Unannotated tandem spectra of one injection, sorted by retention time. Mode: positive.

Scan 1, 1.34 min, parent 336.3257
57.082; 7 | 69.071; 4 | 87.045; 16 | 93.072; 14 | 127.080; 10 | 143.087; 10 | 150.888; 21 | 166.077; 17 | 195.037; 6 | 196.037; 18 | 210.089; 13 | 253.127; 7 | 253.155; 35 | 256.961; 21 | 257.969; 14 | 294.163; 15 | 301.217; 13 | 318.195; 16 | 318.259; 62 | 319.226; 23 | 319.293; 86 | 336.328; 100

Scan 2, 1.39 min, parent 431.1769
116.968; 14 | 149.031; 4 | 152.987; 4 | 195.036; 44 | 223.051; 13 | 237.082; 74 | 243.016; 5 | 271.207; 6 | 279.117; 6 | 297.127; 8 | 319.052; 6 | 335.173; 5 | 375.113; 15 | 431.175; 100

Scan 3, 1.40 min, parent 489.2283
59.065; 56 | 105.074; 9 | 195.036; 24 | 252.232; 4 | 294.995; 39 | 489.231; 100

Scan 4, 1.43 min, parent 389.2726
116.968; 38 | 134.979; 5 | 195.036; 100 | 371.055; 20

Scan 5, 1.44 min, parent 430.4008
59.063; 73 | 59.087; 3 | 265.251; 4 | 269.168; 5 | 317.184; 5 | 412.323; 3 | 430.400; 100

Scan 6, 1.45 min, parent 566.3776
116.968; 12 | 195.036; 100 | 371.056; 16 | 372.060; 31 | 505.201; 4 | 507.244; 11 | 566.374; 26

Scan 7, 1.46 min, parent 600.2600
59.062; 13 | 59.072; 3 | 195.034; 4 | 479.181; 16 | 479.198; 11 | 540.229; 7 | 559.123; 6 | 559.160; 42 | 600.262; 100

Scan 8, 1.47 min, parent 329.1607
98.984; 6 | 129.015; 25 | 135.116; 9 | 139.002; 9 | 157.019; 5 | 171.075; 21 | 185.081; 29 | 187.110; 100 | 213.076; 15 | 213.118; 8 | 213.127; 17 | 232.983; 8 | 269.190; 22 | 270.153; 4 | 293.010; 27

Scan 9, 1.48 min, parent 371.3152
114.954; 6 | 116.968; 53 | 129.054; 12 | 134.979; 11 | 182.843; 8 | 184.858; 10 | 195.037; 100 | 232.980; 10 | 266.998; 11 | 268.953; 12 | 294.997; 8 | 310.995; 30 | 311.209; 11 | 315.155; 9 | 315.164; 5 | 329.005; 28 | 335.296; 4 | 336.301; 9 | 353.043; 9 | 353.301; 6 | 355.064; 19 | 371.318; 26

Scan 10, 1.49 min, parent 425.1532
195.048; 9 | 281.135; 9 | 365.187; 17 | 383.200; 8 | 425.155; 100

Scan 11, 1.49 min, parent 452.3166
95.090; 6 | 120.079; 21 | 166.084; 15 | 258.276; 8 | 269.226; 3 | 287.241; 11 | 311.263; 6 | 367.168; 9 | 411.198; 6 | 452.311; 100

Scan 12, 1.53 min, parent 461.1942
59.060; 28 | 116.967; 11 | 148.892; 8 | 195.039; 14 | 232.988; 100

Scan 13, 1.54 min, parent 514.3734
97.073; 4 | 97.103; 4 | 116.971; 2 | 195.039; 15 | 196.035; 9 | 207.201; 9 | 339.291; 12 | 392.337; 17 | 454.252; 23 | 497.152; 20 | 514.375; 100

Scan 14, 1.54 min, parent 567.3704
59.061; 2 | 104.109; 2 | 195.037; 7 | 213.141; 3 | 217.032; 3 | 373.268; 13 | 373.282; 18 | 425.157; 8 | 463.163; 1 | 463.224; 1 | 506.194; 11 | 506.213; 7 | 507.139; 11 | 507.169; 15 | 507.297; 5 | 567.368; 100

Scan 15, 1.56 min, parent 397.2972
55.057; 45 | 71.087; 6 | 101.062; 34 | 109.103; 16 | 116.969; 16 | 121.066; 50 | 149.024; 87 | 150.023; 19 | 177.111; 10 | 271.158; 100 | 334.319; 56

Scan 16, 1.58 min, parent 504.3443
86.099; 2 | 104.107; 3 | 125.002; 3 | 166.062; 2 | 181.021; 4 | 184.071; 6 | 184.086; 3 | 205.193; 2 | 240.097; 3 | 332.291; 2 | 363.288; 36 | 445.279; 7 | 469.326; 3 | 486.292; 5 | 487.352; 4 | 502.730; 2 | 504.345; 100

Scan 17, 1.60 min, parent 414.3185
56.053; 8 | 85.104; 4 | 89.062; 8 | 93.074; 5 | 102.057; 6 | 104.054; 20 | 121.063; 15 | 133.032; 33 | 133.087; 7 | 150.058; 100 | 165.090; 7 | 177.110; 5 | 227.128; 5 | 232.990; 6 | 247.200; 5 | 271.154; 79 | 294.181; 5 | 294.197; 4 | 317.309; 4 | 320.296; 4 | 366.301; 45 | 368.291; 17 | 396.296; 6 | 396.341; 5 | 397.294; 83

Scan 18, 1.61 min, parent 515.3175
60.084; 1 | 72.081; 1 | 86.099; 2 | 104.107; 11 | 124.999; 1 | 162.946; 3 | 163.015; 1 | 181.029; 1 | 184.077; 3 | 192.958; 1 | 218.970; 1 | 239.232; 1 | 240.101; 1 | 240.118; 1 | 242.916; 1 | 290.928; 1 | 295.179; 1 | 301.983; 1 | 313.272; 5 | 316.953; 2 | 350.173; 1 | 359.188; 1 | 419.187; 1 | 419.210; 1 | 419.260; 2 | 431.188; 5 | 449.198; 1 | 455.180; 1 | 475.210; 2 | 478.261; 2 | 478.333; 13 | 485.781; 5 | 485.800; 2 | 485.823; 1 | 513.680; 1 | 515.315; 100

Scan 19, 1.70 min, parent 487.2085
146.873; 6 | 148.889; 7 | 232.983; 36 | 250.992; 5 | 324.906; 10 | 324.926; 4 | 427.013; 62 | 427.131; 3 | 445.020; 5 | 487.207; 100

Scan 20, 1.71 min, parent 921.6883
104.109; 2 | 426.360; 40 | 645.373; 2 | 861.373; 3 | 921.695; 100

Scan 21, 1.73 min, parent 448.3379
136.077; 22 | 165.053; 16 | 182.082; 28 | 195.037; 6 | 196.038; 9 | 253.090; 3 | 254.094; 2 | 389.268; 54 | 413.305; 3 | 430.329; 4 | 448.340; 100

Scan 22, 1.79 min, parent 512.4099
124.999; 6 | 184.073; 100 | 185.076; 49 | 186.078; 33 | 258.109; 13 | 327.286; 5 | 343.200; 5 | 344.199; 15 | 480.346; 16 | 494.352; 7 | 495.389; 31 | 512.414; 70

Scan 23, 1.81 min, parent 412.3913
59.063; 100 | 149.025; 5 | 217.019; 52 | 218.021; 55 | 260.138; 8 | 330.225; 5 | 352.208; 7 | 395.308; 9 | 395.333; 7 | 412.388; 94

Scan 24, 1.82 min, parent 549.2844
59.063; 23 | 59.091; 2 | 104.108; 2 | 125.000; 4 | 162.961; 3 | 184.073; 32 | 185.078; 7 | 195.036; 8 | 196.038; 2 | 229.006; 2 | 343.193; 2 | 355.282; 40 | 435.173; 2 | 489.242; 4 | 490.244; 9 | 491.238; 3 | 505.357; 2 | 549.289; 100

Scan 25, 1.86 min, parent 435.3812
59.063; 10 | 82.989; 4 | 117.010; 16 | 147.019; 11 | 159.020; 7 | 165.031; 31 | 183.042; 40 | 198.992; 4 | 229.002; 100 | 319.192; 5 | 334.167; 4 | 379.111; 10 | 394.276; 4 | 397.270; 5 | 417.154; 6 | 435.376; 26

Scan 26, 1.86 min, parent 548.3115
86.099; 2 | 104.111; 1 | 162.956; 3 | 184.073; 13 | 195.035; 1 | 320.209; 1 | 327.287; 1 | 427.019; 1 | 428.017; 2 | 445.206; 1 | 470.174; 2 | 488.157; 2 | 488.191; 2 | 489.240; 20 | 489.295; 1 | 518.275; 1 | 530.370; 3 | 546.581; 4 | 546.639; 1 | 548.313; 100

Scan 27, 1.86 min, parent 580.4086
184.073; 13 | 439.284; 4 | 504.345; 6 | 522.356; 100 | 537.260; 6 | 580.410; 10

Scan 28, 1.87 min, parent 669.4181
86.098; 1 | 146.981; 1 | 195.034; 2 | 427.020; 2 | 475.289; 3 | 486.327; 8 | 518.338; 1 | 609.281; 2 | 609.321; 1 | 610.319; 5 | 611.297; 3 | 616.181; 22 | 669.414; 100

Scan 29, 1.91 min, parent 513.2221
146.873; 1 | 148.890; 3 | 232.983; 21 | 250.991; 3 | 319.195; 14 | 337.203; 1 | 457.150; 24 | 513.222; 100

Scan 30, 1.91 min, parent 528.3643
86.098; 2 | 104.110; 8 | 184.070; 2 | 195.032; 2 | 319.195; 5 | 321.214; 2 | 332.152; 3 | 334.174; 3 | 339.288; 2 | 343.307; 1 | 345.309; 3 | 367.290; 2 | 427.017; 3 | 468.282; 5 | 469.180; 2 | 469.291; 34 | 483.787; 5 | 487.174; 3 | 492.348; 4 | 510.310; 4 | 510.356; 2 | 518.296; 2 | 528.364; 100

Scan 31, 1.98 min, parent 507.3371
184.075; 6 | 357.280; 7 | 385.285; 11 | 403.288; 41 | 421.292; 5 | 429.279; 9 | 447.281; 100

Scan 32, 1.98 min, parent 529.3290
86.099; 3 | 104.109; 10 | 124.999; 6 | 138.968; 2 | 162.946; 3 | 163.018; 3 | 166.061; 2 | 181.029; 1 | 184.074; 22 | 203.052; 1 | 236.986; 1 | 240.093; 1 | 258.118; 1 | 260.922; 1 | 296.061; 1 | 316.947; 4 | 327.289; 13 | 336.650; 2 | 389.168; 1 | 433.284; 2 | 445.210; 7 | 447.275; 4 | 465.300; 1 | 470.275; 2 | 490.781; 1 | 492.279; 3 | 492.348; 21 | 499.797; 11 | 529.333; 100

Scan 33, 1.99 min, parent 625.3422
217.018; 41 | 431.314; 100 | 625.345; 72

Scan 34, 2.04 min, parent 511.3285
86.098; 4 | 104.108; 23 | 105.111; 7 | 125.000; 6 | 184.074; 100 | 185.077; 29 | 328.294; 6 | 493.350; 43 | 509.745; 5

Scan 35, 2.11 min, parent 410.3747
59.064; 29 | 149.024; 10 | 369.211; 100 | 410.375; 40

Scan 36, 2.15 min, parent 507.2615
147.021; 8 | 321.029; 18 | 322.033; 19 | 377.090; 28 | 378.096; 69 | 433.156; 10 | 434.158; 38 | 490.221; 100

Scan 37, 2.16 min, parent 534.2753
244.997; 7 | 321.030; 6 | 377.092; 19 | 433.156; 100 | 489.216; 7 | 534.277; 52

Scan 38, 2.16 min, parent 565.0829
195.037; 30 | 268.948; 6 | 310.998; 6 | 329.008; 17 | 371.056; 100 | 565.084; 13

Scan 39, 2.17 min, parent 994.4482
377.093; 15 | 433.155; 38 | 489.215; 100 | 506.242; 26 | 865.297; 9 | 977.422; 6 | 994.451; 67

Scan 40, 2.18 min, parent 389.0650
116.969; 34 | 134.979; 5 | 195.036; 100 | 371.055; 17 | 389.065; 5

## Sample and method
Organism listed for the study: Homo sapiens/Rattus norvegicus
This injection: method: QTOF positive mode
Title: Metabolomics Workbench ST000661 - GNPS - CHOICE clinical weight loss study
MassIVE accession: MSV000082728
